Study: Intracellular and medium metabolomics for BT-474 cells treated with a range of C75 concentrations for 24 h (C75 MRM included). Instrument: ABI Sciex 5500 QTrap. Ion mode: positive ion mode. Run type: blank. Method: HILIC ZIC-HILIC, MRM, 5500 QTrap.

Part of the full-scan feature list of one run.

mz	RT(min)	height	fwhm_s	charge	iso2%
86.096	3.64	1.6e3	14	-	-
69.070	3.84	1.1e3	8	-	-
69.070	4.09	8.3e2	4	-	-
69.070	4.34	1.4e3	7	-	-
86.096	4.38	3.7e3	6	-	-
69.070	4.41	2.3e3	7	-	-
122.027	6.98	3.9e6	147	-	-
90.055	7.05	7.0e4	78	-	-
76.039	7.49	3.0e4	75	-	-
60.080	10.47	3.1e3	120	-	-
